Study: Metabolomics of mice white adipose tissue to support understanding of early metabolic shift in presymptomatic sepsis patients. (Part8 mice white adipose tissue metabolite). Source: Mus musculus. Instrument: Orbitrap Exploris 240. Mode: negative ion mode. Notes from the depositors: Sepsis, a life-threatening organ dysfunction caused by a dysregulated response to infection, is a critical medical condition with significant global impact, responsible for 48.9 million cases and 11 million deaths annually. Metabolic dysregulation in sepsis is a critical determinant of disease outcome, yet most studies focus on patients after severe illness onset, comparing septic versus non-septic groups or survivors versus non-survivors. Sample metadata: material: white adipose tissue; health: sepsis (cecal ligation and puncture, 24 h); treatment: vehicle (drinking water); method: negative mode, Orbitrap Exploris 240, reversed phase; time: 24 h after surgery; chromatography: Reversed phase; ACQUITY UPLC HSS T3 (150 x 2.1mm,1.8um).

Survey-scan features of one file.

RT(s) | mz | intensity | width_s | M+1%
660 | 327.906 | 3.5e4 | 24 | -
660 | 214.926 | 3.5e4 | 5 | -
660 | 466.795 | 3.4e4 | 8 | -
661 | 610.810 | 5.8e4 | 32 | -
661 | 165.894 | 3.6e4 | 9 | -
661 | 178.904 | 3.5e4 | 26 | -
661 | 488.778 | 3.3e4 | 7 | -
662 | 594.838 | 3.5e4 | 5 | -
662 | 305.910 | 3.3e4 | 5 | -
662 | 209.919 | 4.6e4 | 13 | -
662 | 398.887 | 4.1e4 | 15 | -
662 | 363.883 | 3.3e4 | 5 | -
662 | 333.864 | 3.2e4 | 13 | -
662 | 488.808 | 3.1e4 | 37 | -
663 | 271.228 | 4.1e4 | 4 | -
663 | 221.842 | 3.7e4 | 7 | -
663 | 518.831 | 3.4e4 | 6 | -
664 | 126.905 | 4.4e4 | 7 | -
664 | 214.880 | 3.4e4 | 11 | -
664 | 102.934 | 8.6e4 | 7 | -
664 | 260.917 | 5.7e4 | 98 | -
664 | 192.890 | 4.2e4 | 60 | -
664 | 159.008 | 3.3e4 | 15 | -
664 | 507.876 | 3.2e4 | 24 | -
665 | 566.347 | 8.9e4 | 5 | -
665 | 147.947 | 3.7e4 | 29 | -
665 | 154.974 | 3.1e4 | 9 | -
666 | 417.849 | 4.3e4 | 23 | -
666 | 330.827 | 3.5e4 | 14 | -
666 | 261.881 | 3.3e4 | 4 | -
666 | 241.914 | 5.8e4 | 51 | -
666 | 426.829 | 4.4e4 | 11 | -
666 | 201.867 | 4.4e4 | 5 | -
666 | 330.899 | 3.2e4 | 26 | -
667 | 164.896 | 3.1e4 | 11 | -
668 | 102.934 | 7.3e4 | 3 | -
668 | 541.824 | 4.1e4 | 30 | -
668 | 557.871 | 3.7e4 | 45 | -
668 | 178.961 | 3.1e4 | 5 | -
668 | 251.938 | 4.7e4 | 22 | -
668 | 309.857 | 4.2e4 | 22 | -
668 | 860.678 | 4.2e4 | 8 | -
669 | 308.864 | 4.6e4 | 24 | -
669 | 617.767 | 3.8e4 | 10 | -
670 | 293.179 | 3.5e4 | 7 | -
670 | 166.994 | 3.5e4 | 43 | -
670 | 208.977 | 3.2e4 | 16 | -
670 | 320.834 | 3.1e4 | 7 | -
670 | 176.949 | 4.4e4 | 20 | -
670 | 114.949 | 3.4e4 | 16 | -
671 | 556.817 | 5.1e4 | 80 | -
671 | 365.884 | 4.2e4 | 20 | -
672 | 530.792 | 3.5e4 | 7 | -
672 | 170.833 | 3.2e4 | 7 | -
672 | 394.817 | 3.2e4 | 5 | -
673 | 223.901 | 9.9e4 | 7 | -
673 | 102.934 | 9.5e4 | 7 | -
673 | 325.907 | 4.4e4 | 31 | -
673 | 186.888 | 4.3e4 | 14 | -
673 | 355.849 | 3.4e4 | 9 | -
673 | 203.074 | 3.4e4 | 12 | -
673 | 464.164 | 3.3e4 | 7 | -
674 | 679.705 | 5.0e4 | 10 | -
674 | 266.896 | 4.7e4 | 5 | -
674 | 778.711 | 4.0e4 | 14 | -
674 | 238.859 | 3.7e4 | 8 | -
674 | 384.874 | 3.6e4 | 26 | -
674 | 214.926 | 3.4e4 | 5 | -
675 | 271.874 | 4.0e4 | 8 | -
675 | 319.890 | 3.8e4 | 21 | -
675 | 324.908 | 3.8e4 | 23 | -
675 | 155.897 | 4.5e4 | 42 | -
675 | 141.936 | 3.8e4 | 17 | -
675 | 318.891 | 3.5e4 | 5 | -
675 | 164.895 | 3.1e4 | 28 | -
676 | 398.887 | 3.5e4 | 10 | -
676 | 539.825 | 3.5e4 | 11 | -
676 | 616.768 | 3.3e4 | 8 | -
677 | 223.901 | 1.2e5 | 7 | -
677 | 297.925 | 4.7e4 | 36 | -
677 | 223.951 | 4.4e4 | 60 | -
677 | 544.818 | 4.1e4 | 122 | -
677 | 191.946 | 3.7e4 | 35 | -
677 | 227.887 | 3.1e4 | 32 | -
677 | 219.951 | 1.2e5 | 20 | -
677 | 408.843 | 3.2e4 | 5 | -
678 | 124.891 | 4.0e4 | 70 | -
678 | 414.851 | 3.7e4 | 14 | -
678 | 482.811 | 3.4e4 | 17 | -
678 | 262.858 | 3.3e4 | 9 | -
678 | 290.890 | 3.2e4 | 24 | -
679 | 348.839 | 4.2e4 | 99 | -
679 | 488.779 | 3.9e4 | 5 | -
679 | 606.787 | 3.1e4 | 12 | -
679 | 209.919 | 4.6e4 | 4 | -
681 | 102.934 | 7.7e4 | 11 | -
681 | 189.889 | 3.8e4 | 3 | -
681 | 128.871 | 3.2e4 | 6 | -
681 | 598.854 | 5.0e4 | 56 | -
682 | 132.923 | 4.4e4 | 31 | -
683 | 223.901 | 1.1e5 | 5 | -
683 | 462.878 | 8.8e4 | 11 | -
683 | 320.834 | 3.3e4 | 7 | -
685 | 386.859 | 4.0e4 | 4 | -
685 | 176.949 | 3.3e4 | 8 | -
685 | 556.720 | 4.1e4 | 36 | -
685 | 748.724 | 3.5e4 | 5 | -
685 | 158.893 | 3.3e4 | 24 | -
685 | 136.906 | 3.2e4 | 17 | -
685 | 324.846 | 3.2e4 | 7 | -
685 | 539.825 | 3.1e4 | 7 | -
686 | 372.900 | 4.5e4 | 27 | -
686 | 340.203 | 3.8e4 | 11 | -
686 | 365.884 | 3.4e4 | 18 | -
686 | 248.922 | 3.4e4 | 15 | -
687 | 305.870 | 4.2e4 | 57 | -
687 | 312.837 | 4.0e4 | 9 | -
687 | 259.872 | 3.6e4 | 6 | -
687 | 228.897 | 3.5e4 | 16 | -
687 | 343.893 | 3.4e4 | 12 | -
687 | 201.867 | 3.4e4 | 9 | -
687 | 293.179 | 3.4e4 | 11 | -
687 | 550.799 | 3.3e4 | 27 | -
687 | 260.902 | 3.2e4 | 10 | -
687 | 146.884 | 3.2e4 | 9 | -
687 | 292.883 | 3.1e4 | 5 | -
687 | 223.901 | 1.3e5 | 7 | -
687 | 186.934 | 4.8e4 | 111 | -
687 | 496.790 | 4.6e4 | 159 | -
687 | 463.890 | 4.4e4 | 6 | -
687 | 302.874 | 4.4e4 | 43 | -
687 | 89.941 | 4.1e4 | 57 | -
687 | 123.911 | 3.5e4 | 32 | -
687 | 530.792 | 3.3e4 | 25 | -
687 | 221.843 | 3.2e4 | 9 | -
688 | 342.854 | 4.4e4 | 115 | -
688 | 451.808 | 4.1e4 | 32 | -
688 | 236.920 | 3.7e4 | 46 | -
688 | 319.890 | 3.5e4 | 9 | -
689 | 204.018 | 5.2e4 | 248 | -
689 | 450.842 | 3.5e4 | 13 | -
689 | 518.831 | 4.1e4 | 29 | -
689 | 582.881 | 4.1e4 | 11 | -
689 | 667.704 | 3.7e4 | 11 | -
689 | 162.934 | 3.6e4 | 18 | -
689 | 264.889 | 3.3e4 | 22 | -
689 | 327.906 | 3.2e4 | 5 | -
690 | 538.827 | 4.0e4 | 12 | -
690 | 325.907 | 3.8e4 | 13 | -
690 | 404.954 | 3.5e4 | 5 | -
690 | 579.812 | 3.4e4 | 5 | -
691 | 285.853 | 4.7e4 | 22 | -
691 | 83.931 | 4.3e4 | 24 | -
692 | 102.934 | 7.6e4 | 3 | -
692 | 522.777 | 3.5e4 | 9 | -
692 | 690.749 | 3.5e4 | 11 | -
692 | 464.164 | 3.4e4 | 11 | -
693 | 274.859 | 5.1e4 | 109 | -
693 | 214.880 | 3.7e4 | 33 | -
693 | 766.695 | 3.7e4 | 18 | -
693 | 157.863 | 3.2e4 | 14 | -
693 | 561.865 | 3.4e4 | 14 | -
693 | 321.872 | 3.3e4 | 14 | -
694 | 538.801 | 4.0e4 | 26 | -
694 | 426.829 | 4.0e4 | 37 | -
694 | 228.897 | 3.3e4 | 6 | -
695 | 271.228 | 4.1e4 | 7 | -
695 | 223.901 | 1.2e5 | 25 | -
695 | 209.919 | 4.6e4 | 11 | -
695 | 507.876 | 3.1e4 | 20 | -
696 | 118.993 | 5.3e4 | 46 | -
696 | 250.884 | 4.1e4 | 38 | -
696 | 218.952 | 4.0e4 | 44 | -
696 | 319.890 | 3.3e4 | 11 | -
696 | 212.921 | 6.1e4 | 38 | -
696 | 327.831 | 5.5e4 | 28 | -
696 | 355.849 | 3.5e4 | 16 | -
697 | 208.977 | 3.4e4 | 3 | -
698 | 238.858 | 4.7e4 | 28 | -
698 | 166.994 | 4.2e4 | 16 | -
698 | 333.864 | 3.5e4 | 10 | -
698 | 624.707 | 3.3e4 | 9 | -
698 | 102.933 | 7.7e4 | 9 | -
698 | 318.891 | 3.2e4 | 10 | -
699 | 297.925 | 4.7e4 | 18 | -
699 | 146.884 | 3.6e4 | 17 | -
699 | 327.906 | 3.3e4 | 8 | -
700 | 349.867 | 5.8e4 | 52 | -
700 | 101.981 | 3.9e4 | 85 | -
700 | 257.920 | 3.7e4 | 11 | -
700 | 816.710 | 3.9e4 | 7 | -
701 | 127.942 | 5.4e4 | 54 | -
701 | 174.926 | 5.3e4 | 19 | -
701 | 339.233 | 4.4e4 | 4 | -
701 | 357.922 | 4.4e4 | 37 | -
701 | 284.878 | 3.9e4 | 15 | -
701 | 124.891 | 3.8e4 | 5 | -
702 | 576.862 | 5.1e4 | 99 | -
702 | 343.893 | 4.0e4 | 13 | -
702 | 170.833 | 3.3e4 | 6 | -
702 | 191.946 | 3.3e4 | 18 | -
702 | 131.944 | 3.2e4 | 27 | -
703 | 102.934 | 8.2e4 | 5 | -
704 | 518.832 | 3.5e4 | 9 | -
704 | 398.887 | 3.4e4 | 5 | -
705 | 535.807 | 3.6e4 | 8 | -
705 | 276.896 | 3.4e4 | 5 | -
706 | 680.058 | 1.1e5 | 6 | 62
706 | 670.029 | 7.8e4 | 5 | 69
706 | 325.907 | 5.0e4 | 161 | -
706 | 318.798 | 4.6e4 | 130 | -
706 | 294.880 | 4.2e4 | 24 | -
706 | 248.922 | 3.8e4 | 8 | -
706 | 165.844 | 4.7e4 | 161 | -
706 | 165.894 | 4.5e4 | 5 | -
706 | 550.799 | 4.2e4 | 12 | -
706 | 544.819 | 4.2e4 | 41 | -
706 | 256.868 | 3.7e4 | 39 | -
706 | 312.837 | 3.6e4 | 14 | -
706 | 259.872 | 3.4e4 | 7 | -
708 | 102.934 | 8.4e4 | 5 | -
708 | 793.690 | 4.8e4 | 46 | -
708 | 342.854 | 3.7e4 | 30 | -
708 | 553.876 | 3.5e4 | 14 | -
708 | 778.711 | 4.0e4 | 19 | -
708 | 679.704 | 3.3e4 | 5 | -
709 | 166.994 | 4.5e4 | 9 | -
709 | 223.951 | 4.3e4 | 53 | -
709 | 417.849 | 4.0e4 | 53 | -
709 | 690.749 | 3.8e4 | 8 | -
709 | 355.849 | 3.8e4 | 28 | -
709 | 602.765 | 3.3e4 | 8 | -
710 | 594.838 | 3.4e4 | 28 | -
710 | 860.678 | 3.2e4 | 19 | -
710 | 433.872 | 3.2e4 | 7 | -
710 | 266.896 | 3.9e4 | 35 | -
710 | 124.891 | 3.3e4 | 7 | -
710 | 180.919 | 3.1e4 | 13 | -
711 | 579.812 | 4.0e4 | 9 | -
712 | 141.936 | 4.2e4 | 11 | -
712 | 372.900 | 3.9e4 | 10 | -
712 | 192.890 | 3.8e4 | 32 | -
712 | 219.951 | 1.0e5 | 25 | -
712 | 556.720 | 3.6e4 | 9 | -
712 | 539.826 | 3.4e4 | 20 | -
714 | 102.934 | 7.8e4 | 5 | -
714 | 394.817 | 4.1e4 | 11 | -
714 | 178.904 | 3.6e4 | 50 | -
714 | 344.864 | 3.1e4 | 7 | -
714 | 541.824 | 3.6e4 | 30 | -
714 | 319.890 | 3.2e4 | 16 | -
714 | 418.846 | 3.1e4 | 22 | -
715 | 464.803 | 4.9e4 | 28 | -
715 | 790.696 | 3.9e4 | 15 | -
715 | 452.923 | 3.7e4 | 26 | -
715 | 202.929 | 3.5e4 | 15 | -
715 | 191.946 | 3.2e4 | 12 | -
716 | 175.962 | 6.6e4 | 59 | -
716 | 407.879 | 3.6e4 | 18 | -
716 | 561.865 | 3.5e4 | 14 | -
716 | 358.841 | 5.6e4 | 45 | -
716 | 288.937 | 4.1e4 | 74 | -
716 | 127.942 | 3.9e4 | 7 | -
716 | 302.874 | 3.8e4 | 14 | -
716 | 414.851 | 3.7e4 | 11 | -
716 | 292.883 | 3.4e4 | 14 | -
716 | 404.954 | 3.4e4 | 11 | -
717 | 535.806 | 4.5e4 | 8 | -
717 | 557.871 | 3.8e4 | 37 | -
717 | 305.870 | 3.4e4 | 13 | -
717 | 157.863 | 3.4e4 | 5 | -
717 | 293.178 | 3.3e4 | 9 | -
717 | 256.868 | 3.3e4 | 7 | -
718 | 174.926 | 3.9e4 | 5 | -
718 | 489.825 | 5.2e4 | 126 | -
718 | 617.768 | 4.2e4 | 18 | -
718 | 228.897 | 3.5e4 | 22 | -
718 | 218.952 | 3.4e4 | 6 | -
718 | 208.977 | 3.3e4 | 11 | -
719 | 223.901 | 1.2e5 | 15 | -
719 | 519.778 | 4.8e4 | 40 | -
719 | 136.906 | 3.3e4 | 32 | -
719 | 320.834 | 3.2e4 | 21 | -
719 | 189.889 | 3.1e4 | 18 | -
720 | 274.960 | 4.5e4 | 136 | -
720 | 216.870 | 4.3e4 | 113 | -
720 | 209.918 | 4.1e4 | 12 | -
720 | 145.925 | 3.8e4 | 5 | -
720 | 451.808 | 3.7e4 | 20 | -
720 | 591.762 | 3.4e4 | 11 | -
720 | 306.908 | 3.2e4 | 18 | -
720 | 154.974 | 3.2e4 | 23 | -
720 | 673.742 | 5.0e4 | 237 | -
720 | 390.873 | 4.5e4 | 36 | -
720 | 257.919 | 4.4e4 | 15 | -
720 | 126.874 | 4.4e4 | 139 | -
720 | 290.890 | 3.3e4 | 5 | -
721 | 102.934 | 7.7e4 | 9 | -
721 | 308.864 | 4.7e4 | 35 | -
721 | 556.720 | 3.4e4 | 10 | -
721 | 507.876 | 3.2e4 | 3 | -
721 | 318.891 | 3.1e4 | 12 | -
721 | 219.951 | 1.1e5 | 14 | -
721 | 608.736 | 3.3e4 | 5 | -
721 | 365.884 | 3.3e4 | 21 | -
722 | 616.768 | 4.0e4 | 6 | -
722 | 343.893 | 3.6e4 | 26 | -
722 | 181.907 | 3.5e4 | 10 | -
722 | 477.778 | 3.4e4 | 5 | -
723 | 606.788 | 4.0e4 | 5 | -
723 | 517.779 | 3.2e4 | 26 | -
723 | 189.940 | 3.2e4 | 5 | -
723 | 356.130 | 4.3e4 | 3 | -
723 | 293.179 | 3.2e4 | 10 | -
723 | 538.801 | 3.2e4 | 8 | -
723 | 187.097 | 3.1e4 | 6 | -
724 | 251.938 | 5.0e4 | 55 | -
724 | 262.858 | 3.6e4 | 35 | -
724 | 384.874 | 3.5e4 | 9 | -
724 | 124.891 | 3.3e4 | 9 | -
724 | 611.717 | 3.3e4 | 9 | -
725 | 426.829 | 3.7e4 | 61 | -
725 | 117.000 | 3.3e4 | 7 | -
725 | 667.704 | 3.3e4 | 12 | -
726 | 306.908 | 3.5e4 | 3 | -
726 | 550.800 | 3.3e4 | 9 | -
727 | 535.807 | 3.9e4 | 13 | -
727 | 350.857 | 3.6e4 | 5 | -
727 | 123.911 | 3.3e4 | 12 | -
728 | 212.921 | 5.6e4 | 26 | -
728 | 147.942 | 4.0e4 | 14 | -
728 | 452.923 | 3.8e4 | 21 | -
728 | 89.941 | 3.8e4 | 26 | -
728 | 266.897 | 3.2e4 | 10 | -
728 | 612.749 | 3.2e4 | 6 | -
729 | 224.909 | 5.3e4 | 49 | -
729 | 187.873 | 3.2e4 | 7 | -
729 | 327.906 | 3.2e4 | 20 | -
729 | 204.974 | 4.2e4 | 26 | -
729 | 766.695 | 3.6e4 | 17 | -
729 | 357.922 | 3.2e4 | 20 | -
731 | 219.951 | 1.2e5 | 3 | -
731 | 223.901 | 1.0e5 | 5 | -
731 | 147.947 | 4.7e4 | 73 | -
731 | 285.853 | 3.7e4 | 23 | -
731 | 171.947 | 3.4e4 | 7 | -
731 | 591.762 | 3.2e4 | 7 | -
731 | 251.915 | 3.2e4 | 15 | -
731 | 208.977 | 4.1e4 | 20 | -
731 | 463.890 | 3.9e4 | 37 | -
731 | 494.816 | 3.5e4 | 4 | -
731 | 118.993 | 3.3e4 | 8 | -
731 | 756.740 | 3.2e4 | 3 | -
732 | 462.878 | 8.3e4 | 39 | -
732 | 606.038 | 4.5e4 | 3 | -
732 | 608.735 | 3.6e4 | 6 | -
732 | 186.888 | 3.5e4 | 11 | -
732 | 290.890 | 3.4e4 | 5 | -
733 | 219.951 | 1.0e5 | 16 | -
733 | 112.988 | 4.5e4 | 9 | -
733 | 464.803 | 4.0e4 | 18 | -
733 | 407.879 | 3.8e4 | 25 | -
733 | 538.802 | 3.6e4 | 5 | -
733 | 174.952 | 3.3e4 | 35 | -
733 | 102.934 | 8.4e4 | 7 | -
733 | 541.824 | 3.9e4 | 15 | -
735 | 372.900 | 4.0e4 | 32 | -
735 | 667.704 | 3.3e4 | 11 | -
735 | 330.886 | 3.1e4 | 5 | -
735 | 507.876 | 4.2e4 | 14 | -
735 | 744.785 | 3.4e4 | 16 | -
735 | 256.921 | 3.4e4 | 24 | -
735 | 860.678 | 3.3e4 | 11 | -
736 | 302.874 | 3.4e4 | 7 | -
737 | 241.914 | 5.4e4 | 9 | -
737 | 127.942 | 4.7e4 | 11 | -
737 | 312.836 | 4.7e4 | 10 | -
737 | 83.931 | 4.6e4 | 29 | -
737 | 147.939 | 4.2e4 | 80 | -
737 | 146.884 | 4.2e4 | 20 | -
737 | 271.874 | 4.1e4 | 51 | -
737 | 778.712 | 4.0e4 | 18 | -
737 | 102.934 | 8.4e4 | 11 | -
737 | 87.925 | 4.8e4 | 256 | -
737 | 141.936 | 3.8e4 | 34 | -
737 | 157.863 | 3.4e4 | 22 | -
737 | 522.776 | 3.3e4 | 20 | -
738 | 257.920 | 4.3e4 | 58 | -
738 | 132.923 | 4.2e4 | 36 | -
738 | 158.893 | 3.7e4 | 24 | -
738 | 124.891 | 3.3e4 | 11 | -
739 | 256.867 | 3.7e4 | 25 | -
739 | 223.901 | 1.1e5 | 7 | -
739 | 309.857 | 4.7e4 | 89 | -
739 | 624.755 | 4.4e4 | 130 | -
739 | 320.834 | 3.6e4 | 28 | -
739 | 384.874 | 3.5e4 | 14 | -
739 | 611.718 | 3.4e4 | 6 | -
739 | 468.816 | 3.3e4 | 21 | -
740 | 104.929 | 4.5e4 | 139 | -
